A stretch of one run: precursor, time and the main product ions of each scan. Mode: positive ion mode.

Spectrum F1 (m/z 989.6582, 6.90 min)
104.1073; 77 | 184.0736; 107 | 480.3378; 48 | 496.3420; 66 | 506.3291; 60 | 510.3582; 44 | 522.3577; 999 | 523.3590; 351 |
524.3600; 68

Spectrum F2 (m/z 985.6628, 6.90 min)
104.1070; 102 | 184.0734; 117 | 518.3196; 77 | 520.3378; 59 | 522.3566; 999 | 523.3585; 289

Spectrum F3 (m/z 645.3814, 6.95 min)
106.0663; 42 | 122.0614; 63 | 140.0717; 119 | 152.0703; 165 | 188.0926; 390 | 206.1021; 147 | 220.0387; 116 | 294.0746; 92 |
341.3043; 999 | 342.3094; 206 | 542.3231; 129 | 543.3311; 42 | 560.3337; 223 | 561.3330; 79

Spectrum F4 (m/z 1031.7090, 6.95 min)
104.1053; 166 | 184.0733; 197 | 186.1225; 46 | 256.1634; 47 | 459.2550; 41 | 504.3756; 74 | 510.3494; 111 | 511.3709; 64 |
518.3205; 287 | 519.3097; 69 | 520.3417; 106 | 522.2988; 83 | 522.3565; 999 | 523.2815; 48 | 523.3598; 304 | 524.3584; 84 |
544.3393; 214 | 545.3369; 80 | 894.8397; 46

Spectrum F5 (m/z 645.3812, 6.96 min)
122.0608; 81 | 134.0610; 55 | 140.0713; 86 | 152.0708; 190 | 170.0793; 54 | 188.0914; 639 | 189.0944; 45 | 206.1012; 85 |
220.0375; 102 | 294.0703; 94 | 341.3041; 999 | 342.3081; 249 | 542.3223; 59 | 560.3356; 127

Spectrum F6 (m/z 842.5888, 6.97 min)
104.1058; 331 | 485.2609; 189 | 486.2608; 70 | 518.3173; 41 | 544.2507; 60 | 544.3375; 999 | 545.3416; 143 | 546.3480; 64

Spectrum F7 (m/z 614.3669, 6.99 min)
220.0388; 168 | 274.0646; 47 | 285.2781; 67 | 317.2078; 59 | 341.3066; 999 | 342.3093; 104 | 560.3451; 44

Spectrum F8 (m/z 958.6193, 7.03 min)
104.1071; 67 | 184.0731; 141 | 492.3457; 50 | 508.3772; 70 | 510.3575; 999 | 511.3602; 258 | 512.3586; 78

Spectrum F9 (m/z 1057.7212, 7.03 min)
104.1071; 417 | 184.0729; 293 | 229.1613; 66 | 341.3083; 106 | 452.3188; 61 | 454.3014; 67 | 508.3553; 54 | 510.2565; 55 |
510.3573; 999 | 511.3665; 202 | 512.3625; 142 | 532.3392; 482 | 533.3422; 115 | 548.3738; 906 | 549.3154; 52 | 549.3810; 303 |
550.3813; 107 | 570.3523; 61 | 613.4723; 90 | 651.4573; 56 | 876.6595; 57 | 1057.7327; 289

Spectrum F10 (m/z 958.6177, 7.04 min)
104.1095; 80 | 184.0755; 91 | 506.3617; 49 | 510.3582; 999 | 511.3587; 335 | 512.3564; 117

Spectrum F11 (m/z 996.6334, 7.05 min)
104.1066; 172 | 140.0700; 54 | 184.0772; 229 | 185.0769; 68 | 207.9969; 259 | 337.2756; 46 | 431.2990; 47 | 486.2803; 82 |
496.3325; 65 | 497.3518; 59 | 510.3504; 80 | 530.3686; 112 | 541.1729; 50 | 544.3361; 145 | 545.3413; 91 | 545.3840; 58 |
546.3533; 48 | 548.2977; 240 | 548.3721; 999 | 549.3293; 102 | 549.3714; 483 | 550.3739; 94

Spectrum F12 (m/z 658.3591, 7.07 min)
97.0287; 40 | 120.0440; 69 | 121.0451; 52 | 122.0635; 74 | 140.0678; 67 | 166.0500; 999 | 167.0567; 48 | 184.0606; 595 |
202.0756; 355 | 203.0631; 63 | 207.2151; 45 | 220.0822; 188 | 238.0989; 40 | 338.0610; 53 | 341.3036; 779 | 342.3016; 101 |
560.1963; 45 | 586.3120; 42

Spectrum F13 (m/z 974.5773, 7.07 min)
104.1098; 65 | 184.0730; 102 | 260.0548; 49 | 341.3059; 999 | 342.2769; 48 | 342.3084; 193 | 432.2520; 52 | 452.3160; 51 |
482.3236; 53 | 488.2578; 62 | 489.2524; 45 | 493.2330; 52 | 496.3390; 236 | 497.3458; 59 | 522.3582; 201 | 523.3568; 78 |
524.3792; 75 | 526.3082; 244 | 528.3278; 43 | 559.2897; 57

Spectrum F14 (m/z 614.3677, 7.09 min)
122.0599; 166 | 140.0710; 187 | 141.0736; 48 | 158.0812; 570 | 176.0916; 246 | 220.0373; 175 | 276.0635; 89 | 294.0756; 85 |
341.3035; 999 | 342.3085; 233 | 542.3212; 63 | 560.3323; 106

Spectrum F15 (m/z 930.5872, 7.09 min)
341.3059; 999 | 342.3090; 208 | 482.3260; 153

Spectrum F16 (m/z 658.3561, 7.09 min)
93.0334; 149 | 110.0597; 90 | 120.0433; 158 | 121.0457; 65 | 122.0632; 95 | 137.1423; 61 | 138.0577; 61 | 140.0317; 65 |
156.0665; 110 | 166.0493; 999 | 167.0548; 84 | 173.0200; 77 | 184.0247; 91 | 184.0612; 578 | 185.0708; 98 | 202.0705; 300 |
204.0761; 84 | 220.0837; 62 | 230.1514; 61 | 267.2691; 62 | 341.3066; 679 | 342.3131; 164

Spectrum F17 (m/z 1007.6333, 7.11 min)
341.3050; 999 | 342.3085; 231 | 482.3248; 387 | 483.3280; 92 | 526.3165; 44

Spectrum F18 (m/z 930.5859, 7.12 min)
216.0630; 42 | 341.3046; 999 | 342.3028; 167 | 482.3275; 171

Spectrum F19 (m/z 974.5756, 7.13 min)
106.0494; 143 | 155.0121; 121 | 260.0543; 42 | 341.2556; 66 | 341.3060; 999 | 342.3107; 219 | 354.3030; 66 | 421.2716; 384 |
422.2739; 95 | 508.3019; 343 | 509.3140; 83 | 522.3610; 86 | 526.2617; 68 | 526.3147; 897 | 527.3191; 175

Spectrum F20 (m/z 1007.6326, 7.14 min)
106.0510; 47 | 216.0638; 44 | 341.3048; 999 | 342.3100; 266 | 421.2696; 66 | 464.3186; 92 | 480.3110; 97 | 482.2680; 46 |
482.3239; 795 | 483.3277; 162 | 526.3151; 103 | 558.3529; 101

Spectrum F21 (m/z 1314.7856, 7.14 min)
482.3205; 51 | 508.2960; 63 | 522.3444; 84 | 526.3158; 999 | 527.3197; 292 | 528.3237; 53 | 536.3741; 82 | 1051.6334; 273 |
1052.6273; 163 | 1053.6400; 44

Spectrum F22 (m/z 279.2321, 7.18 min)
93.0753; 78 | 105.0721; 61 | 117.0674; 52 | 118.9262; 74 | 121.0324; 141 | 136.9323; 198 | 149.0240; 999 | 150.0269; 161 |
154.9422; 63 | 172.9517; 100 | 228.9805; 98

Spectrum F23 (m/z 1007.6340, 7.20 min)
341.3063; 317 | 342.3113; 67 | 421.2713; 54 | 464.3155; 185 | 465.3204; 42 | 482.3276; 999 | 483.3306; 223 | 484.3323; 45 |
522.3575; 41 | 526.3188; 49

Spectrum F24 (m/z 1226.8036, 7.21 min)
482.3271; 999 | 483.3268; 288 | 484.3372; 52 | 963.6433; 291 | 964.6495; 116 | 965.6612; 45 | 1007.6407; 57

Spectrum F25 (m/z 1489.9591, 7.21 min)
482.3271; 999 | 483.2668; 41 | 483.3296; 264 | 524.3734; 112 | 526.3104; 74 | 963.4881; 53 | 963.6415; 519 | 964.5342; 46 |
964.6456; 251 | 965.6402; 154 | 965.7020; 43 | 1007.6397; 167 | 1008.6401; 79 | 1489.9448; 66

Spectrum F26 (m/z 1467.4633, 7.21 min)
482.3254; 999 | 483.3286; 269 | 484.3343; 77 | 524.3715; 152 | 963.6479; 815 | 964.6532; 338 | 965.6503; 143 | 985.6201; 64 |
986.6254; 50 | 1007.6400; 120

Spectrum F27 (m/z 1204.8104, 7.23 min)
482.3268; 999 | 483.3309; 245 | 484.3340; 51 | 963.6475; 437 | 964.6489; 217 | 965.6533; 70

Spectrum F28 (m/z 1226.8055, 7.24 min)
482.3248; 999 | 483.3278; 270 | 484.3235; 49 | 963.6437; 246 | 964.6476; 116 | 965.6645; 77 | 1007.6253; 49 | 1008.6545; 46

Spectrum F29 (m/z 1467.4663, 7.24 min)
464.3099; 42 | 482.3281; 836 | 483.3315; 208 | 524.3734; 999 | 525.3766; 350 | 526.3895; 51 | 963.6448; 626 | 964.6473; 274 |
965.6556; 109 | 985.6295; 48 | 1005.7066; 76 | 1006.6799; 41 | 1007.6492; 100 | 1444.9921; 53

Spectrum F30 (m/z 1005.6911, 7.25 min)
184.0736; 577 | 341.3058; 91 | 464.3154; 63 | 482.3263; 289 | 483.3306; 57 | 524.3734; 999 | 525.3767; 268 | 526.3806; 54

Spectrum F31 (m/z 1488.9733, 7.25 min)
482.3223; 122 | 483.3284; 47 | 524.3738; 999 | 525.3754; 210 | 526.3818; 53 | 963.6500; 123 | 964.6459; 87 | 1005.6895; 135 |
1006.6979; 112 | 1007.6395; 56

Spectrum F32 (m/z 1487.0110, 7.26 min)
184.0724; 49 | 482.3226; 175 | 483.3364; 52 | 524.3768; 999 | 525.3791; 344 | 526.3815; 70 | 963.6583; 115 | 964.6703; 59 |
1005.6820; 168 | 1006.7039; 131 | 1007.6103; 61

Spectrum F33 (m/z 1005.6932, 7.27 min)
184.0738; 916 | 185.0778; 63 | 341.3041; 167 | 464.3169; 71 | 482.3258; 448 | 483.3288; 87 | 524.3735; 999 | 525.3756; 324 |
526.3775; 45 | 546.3527; 44

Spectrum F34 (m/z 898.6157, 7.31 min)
86.0990; 99 | 104.1076; 47 | 106.0510; 58 | 146.9821; 51 | 164.9785; 55 | 184.0765; 52 | 341.3077; 247 | 461.2694; 57 |
482.3146; 52 | 483.3223; 58 | 485.2291; 71 | 487.2430; 55 | 487.2820; 320 | 488.2562; 45 | 544.3387; 71 | 545.3329; 69 |
546.2845; 83 | 546.3564; 999 | 547.3527; 229 | 548.2922; 344 | 548.3516; 59 | 549.3040; 87

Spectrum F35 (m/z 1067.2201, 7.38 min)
104.1082; 102 | 524.3736; 259 | 525.3724; 63 | 526.3768; 56 | 546.3564; 999 | 547.3599; 277 | 548.3644; 43 | 1047.7419; 51 |
1067.2045; 53

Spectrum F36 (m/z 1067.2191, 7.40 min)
104.1060; 181 | 524.3717; 439 | 525.3824; 200 | 526.3827; 86 | 546.2302; 47 | 546.3580; 999 | 547.3680; 185 | 548.3694; 83

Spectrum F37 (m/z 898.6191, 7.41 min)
104.1072; 194 | 487.2832; 154 | 488.2870; 50 | 546.3549; 999 | 547.3574; 235 | 548.3600; 41

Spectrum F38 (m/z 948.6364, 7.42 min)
104.1067; 94 | 184.0760; 162 | 424.3394; 64 | 466.3328; 42 | 482.3278; 65 | 524.3723; 999 | 525.3792; 243

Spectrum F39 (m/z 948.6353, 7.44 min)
104.1081; 92 | 184.0742; 167 | 341.3017; 56 | 424.3436; 145 | 425.3390; 60 | 466.3260; 66 | 524.3739; 999 | 525.3766; 266 |
526.3709; 55 | 546.3539; 50

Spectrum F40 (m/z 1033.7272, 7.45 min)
104.1058; 111 | 115.9568; 52 | 184.0720; 77 | 186.1279; 42 | 487.2784; 53 | 506.3654; 52 | 524.3766; 999 | 525.3887; 296 |
546.3585; 155 | 547.3562; 124 | 624.3105; 40

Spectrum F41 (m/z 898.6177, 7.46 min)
104.1058; 193 | 487.2874; 161 | 546.3575; 999 | 547.3576; 337 | 548.3597; 56

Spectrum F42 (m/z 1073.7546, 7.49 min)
104.1067; 198 | 184.0735; 88 | 524.3712; 999 | 525.3774; 297 | 526.3790; 54 | 546.3606; 131 | 547.3555; 64 | 550.3899; 837 |
551.3912; 265 | 552.3870; 54 | 572.3783; 133 | 627.4703; 57 | 1073.7629; 519

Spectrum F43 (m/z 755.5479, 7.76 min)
184.0738; 999 | 203.1810; 82 | 269.2259; 103 | 287.2402; 160 | 377.2689; 56 | 379.2859; 44 | 401.2677; 732 | 402.2719; 173

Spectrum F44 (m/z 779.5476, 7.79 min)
182.0832; 42 | 184.0729; 700 | 185.0794; 42 | 401.2685; 999 | 402.2716; 265 | 403.2842; 42

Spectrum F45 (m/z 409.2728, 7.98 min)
104.0559; 92 | 113.0003; 999 | 133.0341; 167 | 147.1228; 64 | 150.0619; 67 | 169.0262; 273 | 318.2873; 64

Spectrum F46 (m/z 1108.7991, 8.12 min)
721.4858; 96 | 778.5375; 89 | 779.5427; 52 | 780.5565; 999 | 781.5613; 430 | 782.5646; 125

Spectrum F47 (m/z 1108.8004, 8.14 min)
184.0762; 90 | 453.2385; 46 | 721.4803; 133 | 722.5016; 73 | 778.5432; 183 | 779.5361; 78 | 780.5576; 999 | 781.5641; 418 |
782.5611; 119

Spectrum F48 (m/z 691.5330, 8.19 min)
102.0468; 90 | 123.1174; 122 | 184.0732; 260 | 241.0293; 59 | 313.2730; 149 | 333.2552; 68 | 350.2505; 76 | 358.2685; 125 |
360.2826; 60 | 361.1721; 145 | 363.2961; 217 | 378.2658; 54 | 379.2662; 66 | 387.2433; 83 | 388.2337; 60 | 390.1688; 54 |
393.2404; 66 | 405.2239; 81 | 407.2105; 65 | 461.2419; 93 | 480.2498; 55 | 691.5374; 999

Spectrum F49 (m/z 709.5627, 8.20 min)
353.2681; 999 | 354.2710; 193 | 377.2687; 41 | 379.2837; 783 | 380.2871; 181

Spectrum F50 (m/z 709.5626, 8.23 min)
184.0734; 100 | 353.2674; 999 | 354.2722; 222 | 379.2828; 713 | 380.2875; 153

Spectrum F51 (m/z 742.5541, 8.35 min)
139.1117; 61 | 184.0706; 72 | 247.2447; 118 | 265.2497; 232 | 306.2784; 77 | 322.2846; 75 | 339.2893; 223 | 379.2795; 293 |
380.2860; 723 | 381.2880; 534 | 382.2921; 239 | 383.2922; 61 | 385.2857; 74 | 386.2696; 171 | 388.2688; 61 | 413.2283; 140 |
439.3227; 98 | 575.4840; 66 | 601.4395; 92 | 601.5214; 999 | 602.5177; 308 | 603.5290; 150

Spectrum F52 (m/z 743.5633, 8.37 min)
97.0958; 75 | 123.1171; 91 | 149.1347; 95 | 153.1285; 86 | 181.1566; 72 | 184.0731; 284 | 247.2355; 105 | 263.2375; 121 |
265.2585; 73 | 306.2865; 111 | 307.2856; 117 | 337.2692; 173 | 380.2866; 129 | 384.1769; 74 | 385.2730; 85 | 415.2158; 70 |
601.5140; 631 | 602.4704; 90 | 602.5319; 330 | 603.5366; 146 | 741.5620; 162 | 743.5662; 999

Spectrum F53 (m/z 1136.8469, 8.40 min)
206.0642; 48 | 332.1562; 51 | 721.4965; 90 | 778.5272; 104 | 780.1779; 44 | 780.5593; 999 | 781.5640; 586 | 782.5045; 77 |
782.5721; 147 | 804.5419; 96 | 805.5491; 67

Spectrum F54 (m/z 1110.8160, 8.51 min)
146.9558; 45 | 522.3234; 45 | 721.4709; 75 | 721.5232; 71 | 722.4819; 58 | 778.5251; 81 | 779.5649; 51 | 780.4417; 53 |
780.5576; 999 | 781.5558; 420 | 782.5616; 170 | 804.4644; 99 | 804.5572; 280 | 805.5593; 177 | 806.5690; 88 | 807.5864; 45 |
808.5370; 62

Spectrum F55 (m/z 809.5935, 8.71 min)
86.0964; 59 | 146.9824; 377 | 184.0738; 999 | 185.0785; 46 | 622.4892; 100 | 623.5029; 93 | 624.5025; 45 | 625.5141; 59 |
626.5275; 56 | 746.4898; 60 | 747.4958; 72 | 749.5153; 74 | 805.5613; 75 | 806.5662; 81 | 807.5645; 49 | 809.5985; 61

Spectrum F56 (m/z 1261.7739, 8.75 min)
186.0758; 45 | 204.0878; 200 | 366.1414; 999 | 367.1453; 131

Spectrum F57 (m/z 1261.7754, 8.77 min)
204.0886; 224 | 366.1414; 999 | 367.1429; 145

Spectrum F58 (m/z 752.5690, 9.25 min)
97.0684; 110 | 135.1236; 87 | 157.1188; 75 | 180.0340; 57 | 181.1256; 55 | 184.0406; 120 | 184.0728; 999 | 197.1160; 57 |
291.2140; 66 | 361.2740; 138 | 364.2513; 62 | 367.2758; 71 | 390.2290; 56 | 390.3155; 58

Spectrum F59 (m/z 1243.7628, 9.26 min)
186.0782; 74 | 204.0864; 198 | 366.1403; 999 | 367.1445; 248 | 368.1476; 59 | 528.1917; 46

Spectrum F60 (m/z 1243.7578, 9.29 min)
186.0762; 54 | 204.0876; 217 | 366.1409; 999 | 367.1432; 183 | 536.4996; 44

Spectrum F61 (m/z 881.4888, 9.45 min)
87.1027; 58 | 104.0968; 50 | 181.0268; 43 | 268.0071; 68 | 276.9601; 45 | 283.9997; 127 | 285.9931; 65 | 305.9798; 999 |
306.9825; 113 | 309.0190; 49 | 322.0163; 65 | 324.0356; 54 | 437.3834; 48 | 480.3224; 53 | 536.2566; 45 | 575.5133; 70 |
597.4923; 59 | 599.5075; 54 | 603.5273; 89 | 878.4451; 69 | 881.5016; 53

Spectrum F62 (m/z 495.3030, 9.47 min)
124.9967; 61 | 145.1060; 49 | 184.0726; 183 | 307.1365; 90 | 362.1893; 58 | 495.3036; 999

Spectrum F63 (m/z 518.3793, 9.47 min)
104.1079; 70 | 197.1285; 51 | 249.0675; 116 | 305.1334; 186 | 306.1342; 145 | 361.1931; 999 | 362.1989; 208 | 363.1995; 70 |
417.2556; 333 | 418.2524; 79 | 473.3090; 80

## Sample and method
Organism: Mus musculus
MS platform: maXis
Preparation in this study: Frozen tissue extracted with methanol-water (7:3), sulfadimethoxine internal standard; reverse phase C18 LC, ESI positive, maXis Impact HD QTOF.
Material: duodenum
Treatment: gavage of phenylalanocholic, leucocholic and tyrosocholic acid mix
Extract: methanol-water (7:3)
Background: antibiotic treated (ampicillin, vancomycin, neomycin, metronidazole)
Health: healthy
Method: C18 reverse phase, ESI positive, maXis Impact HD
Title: Antibiotic Mice All Tissue
Keywords: Antibiotics, Bile Acids, Mice tissue
MassIVE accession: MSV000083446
